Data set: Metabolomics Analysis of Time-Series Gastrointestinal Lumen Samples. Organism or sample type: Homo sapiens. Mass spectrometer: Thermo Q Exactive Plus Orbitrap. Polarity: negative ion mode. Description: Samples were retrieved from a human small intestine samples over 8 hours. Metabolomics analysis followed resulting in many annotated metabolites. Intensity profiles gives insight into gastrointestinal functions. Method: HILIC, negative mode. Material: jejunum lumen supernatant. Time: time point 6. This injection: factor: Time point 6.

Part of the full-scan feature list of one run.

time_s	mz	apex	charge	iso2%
328	214.995	1.4e5	-	-
328	497.287	3.8e5	-	-
328	98.905	8.7e4	-	-
329	211.081	3.7e5	1	-
329	201.052	8.5e4	-	-
329	160.840	2.9e5	-	-
329	197.807	2.1e5	-	-
329	195.809	2.0e5	-	-
329	199.804	1.2e5	-	-
329	255.821	1.0e5	-	-
329	315.883	7.1e4	-	-
330	498.501	1.6e5	-	-
330	495.234	8.6e4	-	-
330	501.369	8.1e4	-	-
330	100.932	4.9e5	-	-
330	124.572	5.4e5	-	-
330	257.818	8.0e4	-	-
330	134.893	9.2e4	-	-
331	564.328	7.4e4	-	-
331	169.832	3.2e5	-	-
331	162.837	2.2e5	-	-
331	115.919	1.7e5	-	-
331	164.835	8.4e4	-	-
331	171.830	1.8e5	-	-
331	167.835	3.0e5	-	-
331	566.275	1.2e5	-	-
332	498.488	2.6e5	-	-
332	498.077	2.5e5	1	-
332	100.932	4.5e5	-	-
332	124.575	3.4e5	-	-
332	124.822	2.2e5	-	-
332	124.825	1.1e5	-	-
332	246.074	7.2e4	2	-
333	65.013	2.0e5	-	-
333	111.007	5.8e5	-	-
333	464.300	1.6e5	1	-
333	568.361	5.6e5	1	5
333	297.118	2.8e5	1	-
333	496.273	2.1e5	1	-
333	140.984	7.8e4	-	-
334	133.013	3.9e5	-	-
334	164.056	2.6e5	1	-
334	61.987	2.2e5	-	-
334	295.030	1.8e5	1	-
334	119.033	1.7e5	-	-
334	365.035	1.5e5	1	-
334	100.002	9.4e4	-	-
335	112.986	5.2e5	-	-
335	103.002	5.2e5	-	-
335	85.028	3.1e5	-	-
335	311.061	9.1e4	-	-
335	293.629	8.9e4	2	-
335	140.984	9.1e4	-	-
335	117.018	7.7e4	-	-
336	564.329	4.5e5	1	-
336	101.023	1.4e5	-	-
336	281.050	5.2e5	1	-
337	263.040	2.5e5	-	-
337	60.037	2.5e5	-	-
337	327.107	1.7e5	1	-
337	480.308	1.0e5	1	-
337	115.019	9.0e4	-	-
337	135.082	7.6e4	-	-
337	60.038	7.6e4	-	-
337	248.079	2.0e5	-	-
337	530.300	1.4e5	1	25
337	356.254	9.7e4	1	-
337	497.166	9.2e4	1	-
338	65.013	1.7e5	-	-
338	103.002	4.4e5	-	-
338	538.313	4.0e5	1	-
338	61.815	9.9e4	-	-
338	165.018	7.8e4	-	-
339	507.222	1.2e5	1	-
340	609.181	1.7e5	1	9
340	385.113	1.6e5	1	-
340	514.283	1.3e5	1	-
340	526.313	9.8e4	1	-
340	276.035	4.4e5	1	2
340	254.014	4.3e5	-	-
340	101.023	1.5e5	-	-
340	161.008	1.1e5	-	-
340	140.984	1.0e5	-	-
340	84.007	9.6e4	-	-
340	280.610	9.0e4	2	-
340	236.004	7.9e4	-	-
340	347.024	3.8e5	1	-
340	85.028	3.2e5	1	-
340	258.025	2.5e5	1	-
340	305.012	1.5e5	-	-
341	103.002	3.8e5	-	-
341	174.011	1.7e5	-	-
341	355.102	9.0e4	1	-
342	512.298	1.7e5	1	-
342	319.139	1.5e5	1	-
342	310.115	1.2e5	-	-
342	243.027	7.5e4	-	-
343	87.007	2.0e5	1	-
343	83.012	1.7e5	-	-
343	100.932	3.4e5	-	-
